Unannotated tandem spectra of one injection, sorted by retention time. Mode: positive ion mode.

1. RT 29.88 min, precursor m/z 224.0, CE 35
Top, 60-100%: [182.9, 207.2]
High, 25-60%: [196.0]
Mid, 5-25%: [188.2, 193.0]
Low, 0-5%: [161.9, 164.2, 178.8]

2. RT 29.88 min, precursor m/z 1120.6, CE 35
Top, 60-100%: [778.3]
High, 25-60%: [626.0]
Mid, 5-25%: [889.0, 1067.4, 1103.5]

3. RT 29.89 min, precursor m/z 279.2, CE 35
Top, 60-100%: [204.8]
Mid, 5-25%: [149.1, 167.0, 197.3, 261.1, 261.9, 270.2, 279.0]

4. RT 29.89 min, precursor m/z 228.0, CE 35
Top, 60-100%: [186.8]
Mid, 5-25%: [108.9, 120.0, 149.5, 205.3]
Low, 0-5%: [83.0]

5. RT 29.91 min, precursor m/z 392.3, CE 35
Top, 60-100%: [148.9, 278.9, 279.9]
High, 25-60%: [167.0]
Mid, 5-25%: [150.0, 167.9, 226.3, 260.5, 261.1, 374.1, 374.9]

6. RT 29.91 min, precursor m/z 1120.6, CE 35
Top, 60-100%: [878.1]

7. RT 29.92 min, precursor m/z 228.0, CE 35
Top, 60-100%: [187.0]
Mid, 5-25%: [96.9]

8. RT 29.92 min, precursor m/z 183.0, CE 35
Top, 60-100%: [142.0]
Low, 0-5%: [137.7, 159.7, 165.1]

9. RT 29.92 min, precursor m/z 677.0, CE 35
Top, 60-100%: [638.5]

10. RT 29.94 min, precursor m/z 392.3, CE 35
Top, 60-100%: [149.8]
High, 25-60%: [144.6, 149.0, 166.9, 239.9, 252.2, 279.8, 308.1, 389.5]
Mid, 5-25%: [280.5, 347.3, 374.2, 380.5, 391.9]

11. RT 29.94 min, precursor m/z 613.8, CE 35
Top, 60-100%: [274.1, 474.3]
High, 25-60%: [265.1, 348.8, 397.2]

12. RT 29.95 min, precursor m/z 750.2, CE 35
Top, 60-100%: [477.3, 747.0]
High, 25-60%: [363.6]

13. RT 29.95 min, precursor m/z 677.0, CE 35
Top, 60-100%: [483.8, 631.2]
Mid, 5-25%: [360.8]

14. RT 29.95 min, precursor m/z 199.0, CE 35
Top, 60-100%: [158.0]
High, 25-60%: [98.8, 100.1]
Mid, 5-25%: [82.8, 93.0, 97.1, 107.0, 136.5, 181.2]

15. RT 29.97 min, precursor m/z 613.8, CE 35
Top, 60-100%: [572.5]
High, 25-60%: [347.3, 607.0]

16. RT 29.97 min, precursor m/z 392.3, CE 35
Top, 60-100%: [149.1]
High, 25-60%: [260.3, 345.9]
Mid, 5-25%: [150.1, 324.9, 347.1, 350.9]

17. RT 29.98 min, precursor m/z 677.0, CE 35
Top, 60-100%: [543.4]

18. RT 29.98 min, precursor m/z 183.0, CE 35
Top, 60-100%: [141.8]
Low, 0-5%: [105.0]

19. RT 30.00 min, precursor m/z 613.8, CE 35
Top, 60-100%: [160.4]
High, 25-60%: [419.2]

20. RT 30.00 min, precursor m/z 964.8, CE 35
Top, 60-100%: [915.9]

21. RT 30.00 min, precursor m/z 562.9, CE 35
Top, 60-100%: [463.0]
High, 25-60%: [162.2, 313.2]

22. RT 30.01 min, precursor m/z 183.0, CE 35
Top, 60-100%: [141.8]
Low, 0-5%: [105.0, 123.2, 137.2, 155.0]

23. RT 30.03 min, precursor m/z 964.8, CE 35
Top, 60-100%: [349.3]

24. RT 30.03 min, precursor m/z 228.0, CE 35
Top, 60-100%: [187.0]
Mid, 5-25%: [209.8]
Low, 0-5%: [90.0, 136.0]

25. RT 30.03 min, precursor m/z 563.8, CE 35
Top, 60-100%: [521.9]

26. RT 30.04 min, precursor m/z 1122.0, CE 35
Top, 60-100%: [666.1, 759.4, 990.0, 991.0]
High, 25-60%: [859.3, 1122.3]
Mid, 5-25%: [654.4, 658.4, 877.9]

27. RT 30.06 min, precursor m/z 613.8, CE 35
Top, 60-100%: [593.6, 596.3, 602.6]
High, 25-60%: [357.9]

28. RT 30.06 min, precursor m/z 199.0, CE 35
Top, 60-100%: [109.9, 157.9]
High, 25-60%: [81.0, 82.6, 95.9, 122.9, 164.4, 181.0]
Mid, 5-25%: [92.8, 97.0, 137.1]

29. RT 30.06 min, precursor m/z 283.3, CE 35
Top, 60-100%: [247.3]
High, 25-60%: [125.1, 149.0, 177.0, 248.2]
Mid, 5-25%: [123.2, 144.9, 241.8, 252.1]

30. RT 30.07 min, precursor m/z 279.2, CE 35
Top, 60-100%: [167.2, 204.5, 205.1]
High, 25-60%: [211.5]
Mid, 5-25%: [185.2, 201.2, 203.7, 207.2, 222.7, 232.8, 235.3]

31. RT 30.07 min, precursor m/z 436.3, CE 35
Top, 60-100%: [391.5]
High, 25-60%: [310.6, 392.2, 401.4]
Mid, 5-25%: [239.0]

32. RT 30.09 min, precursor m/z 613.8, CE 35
Top, 60-100%: [447.1]

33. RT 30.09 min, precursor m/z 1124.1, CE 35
Top, 60-100%: [1093.1]
Mid, 5-25%: [892.1]

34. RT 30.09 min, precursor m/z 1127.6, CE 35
Top, 60-100%: [629.8]

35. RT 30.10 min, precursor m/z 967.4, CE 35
Top, 60-100%: [699.7]

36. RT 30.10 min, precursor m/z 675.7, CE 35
Top, 60-100%: [276.7, 404.5, 579.6, 600.9]
High, 25-60%: [549.2]

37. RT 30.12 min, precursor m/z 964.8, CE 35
Top, 60-100%: [768.0]

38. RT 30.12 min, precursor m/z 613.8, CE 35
Top, 60-100%: [591.4]

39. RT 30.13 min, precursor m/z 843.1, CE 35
Top, 60-100%: [626.3]
High, 25-60%: [757.3]

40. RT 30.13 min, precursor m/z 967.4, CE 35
Top, 60-100%: [318.4, 719.6]
High, 25-60%: [485.2]

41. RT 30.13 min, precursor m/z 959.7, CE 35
Top, 60-100%: [781.8]

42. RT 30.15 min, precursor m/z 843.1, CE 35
Top, 60-100%: [771.9]

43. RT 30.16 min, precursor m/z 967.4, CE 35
Top, 60-100%: [688.3]

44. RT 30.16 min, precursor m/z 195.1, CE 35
Top, 60-100%: [138.0]
High, 25-60%: [151.1, 177.2]
Mid, 5-25%: [89.0, 133.0, 153.9]

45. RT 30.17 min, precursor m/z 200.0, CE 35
Top, 60-100%: [158.9]
Mid, 5-25%: [74.0, 108.3]
Low, 0-5%: [83.9]

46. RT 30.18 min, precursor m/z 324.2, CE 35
Top, 60-100%: [268.2]
Low, 0-5%: [212.2, 279.1]

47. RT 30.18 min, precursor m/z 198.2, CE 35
Top, 60-100%: [97.1, 135.1, 156.9]
High, 25-60%: [69.0, 82.9, 95.0, 100.1, 106.9, 113.9, 119.1, 128.2, 163.1, 180.1]
Mid, 5-25%: [81.3, 86.0, 98.9, 109.0, 112.9, 121.2, 125.0, 142.2, 180.8]

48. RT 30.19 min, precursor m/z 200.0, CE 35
Top, 60-100%: [158.7]
Mid, 5-25%: [87.9, 181.2]

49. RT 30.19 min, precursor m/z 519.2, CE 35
Top, 60-100%: [247.4, 503.3]

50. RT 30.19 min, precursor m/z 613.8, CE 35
Top, 60-100%: [569.8]

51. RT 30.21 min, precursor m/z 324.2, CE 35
Top, 60-100%: [268.1]
Low, 0-5%: [212.0]

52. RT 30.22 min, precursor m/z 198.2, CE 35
Top, 60-100%: [83.0, 96.9, 107.1, 110.9, 121.1]
High, 25-60%: [126.1, 157.2, 180.0]
Mid, 5-25%: [95.2]

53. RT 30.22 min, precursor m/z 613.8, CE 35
Top, 60-100%: [262.8, 577.1]

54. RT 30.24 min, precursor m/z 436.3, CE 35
Top, 60-100%: [391.1]
Low, 0-5%: [259.9, 391.8, 400.4, 418.2]

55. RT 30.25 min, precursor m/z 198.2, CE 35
Top, 60-100%: [96.9, 128.1, 156.9, 180.0]
High, 25-60%: [68.7, 80.8, 113.8, 125.1, 135.0]
Mid, 5-25%: [72.1, 78.8, 86.0, 93.0, 99.8, 109.1, 111.2, 142.2, 154.0, 163.2]

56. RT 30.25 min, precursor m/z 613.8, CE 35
Top, 60-100%: [552.3]
High, 25-60%: [578.2]

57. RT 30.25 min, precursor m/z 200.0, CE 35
Top, 60-100%: [158.9]
Mid, 5-25%: [96.1, 129.9]
Low, 0-5%: [73.0]

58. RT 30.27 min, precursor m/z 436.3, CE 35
Top, 60-100%: [390.8]
Low, 0-5%: [192.4, 419.0]

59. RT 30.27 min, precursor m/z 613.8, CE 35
Top, 60-100%: [516.3]
High, 25-60%: [537.7]
Mid, 5-25%: [289.3]

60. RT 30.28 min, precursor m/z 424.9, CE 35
Top, 60-100%: [267.3, 424.9]
High, 25-60%: [322.2]

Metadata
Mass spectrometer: LTQ-FT (Thermo Fisher Scientific)
Sample: blank or medium control
Title: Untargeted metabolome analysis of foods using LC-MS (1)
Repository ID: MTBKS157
